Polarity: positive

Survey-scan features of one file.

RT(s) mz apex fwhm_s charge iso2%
553 111.518 1.8e1 6 - -
553 114.971 1.2e1 4 - -
553 101.065 1.2e1 8 - -
554 267.115 5.3e1 4 - -
554 790.368 3.9e1 6 - -
555 111.514 1.3e1 4 - -
555 156.963 1.2e1 7 - -
556 113.963 5.4e1 5 - -
557 169.976 1.7e1 8 - -
558 112.955 1.3e1 2 - -
560 130.964 5.9e1 19 - -
560 111.978 2.2e1 14 - -
560 143.955 1.9e1 10 - -
561 139.985 2.7e1 10 - -
561 111.984 2.6e1 8 - -
563 159.959 1.4e1 20 - -
563 112.956 1.9e1 4 - -
563 157.997 1.3e1 6 - -
564 156.961 1.4e1 3 - -
564 154.984 1.3e1 7 - -
565 171.995 1.3e1 6 - -
565 186.953 5.8e1 41 - -
566 130.964 5.7e1 44 - -
566 141.955 4.5e1 4 - -
567 115.964 2.1e1 9 - -
568 128.947 5.2e1 7 - -
568 143.957 1.9e1 5 - -
572 111.981 2.7e1 9 - -
572 141.958 4.6e1 9 - -
573 241.886 2.2e1 5 - -
574 145.920 1.2e1 8 - -
576 115.963 2.3e1 9 - -
579 128.948 5.6e1 6 - -
579 141.954 3.9e1 4 - -
579 112.958 2.0e1 8 - -
580 184.979 1.8e1 5 - -
580 154.981 1.7e1 3 - -
580 169.972 1.6e1 3 - -
581 143.954 1.4e1 5 - -
582 184.984 2.8e1 3 - -
582 139.981 2.3e1 4 - -
583 159.958 1.5e1 5 - -
584 154.996 1.2e1 5 - -
584 100.503 2.5e1 5 - -
584 143.957 2.4e1 3 - -
585 111.981 2.2e1 20 - -
585 140.987 1.6e1 5 - -
586 115.961 2.1e1 7 - -
586 156.964 1.7e1 7 - -
586 113.012 1.3e1 15 - -
587 113.962 6.5e1 53 - -
587 157.996 1.6e1 7 - -
588 158.001 1.5e1 6 - -
589 141.958 4.5e1 13 - -
590 128.948 5.3e1 16 - -
591 183.076 2.3e1 9 - -
593 303.881 1.3e1 5 - -
593 159.955 1.3e1 6 - -
593 110.015 3.2e1 58 - -
594 112.516 1.3e1 3 - -
595 157.077 1.6e1 15 - -
596 141.953 4.1e1 2 - -
596 115.964 2.6e1 15 - -
598 460.259 3.9e1 4 - -
598 140.992 1.3e1 3 - -
598 415.204 4.9e1 11 - -
600 112.514 1.2e1 8 - -
602 446.246 3.3e1 8 - -
602 447.237 1.4e1 3 - -
603 111.513 1.4e1 7 - -
604 460.263 2.6e1 7 - -
604 115.966 2.0e1 6 - -
604 100.008 1.5e1 3 - -
604 113.014 1.2e1 6 - -
605 184.982 1.9e1 4 - -
606 446.236 2.8e1 4 - -
608 128.948 5.1e1 26 - -
608 241.877 1.7e1 6 - -
608 415.199 4.1e1 12 - -
610 337.229 6.5e1 13 - -
610 497.294 2.9e1 4 - -
611 659.337 2.9e1 3 - -
611 111.981 2.1e1 9 - -
612 184.975 1.9e1 5 - -
612 110.015 3.8e1 100 - -
612 261.214 1.7e1 6 - -
612 157.086 1.5e1 5 - -
613 730.266 3.3e1 12 1 -
614 415.209 3.0e1 5 - -
614 184.981 1.7e1 4 - -
614 460.255 3.3e1 4 - -
615 700.334 2.5e1 5 - -
615 367.139 1.9e1 4 - -
616 140.992 1.7e1 4 - -
617 730.277 2.9e1 7 - -
618 112.515 2.0e1 3 - -
620 113.961 5.5e1 39 - -
620 169.973 1.6e1 5 - -
620 368.144 1.4e1 6 - -
621 700.345 2.8e1 7 - -
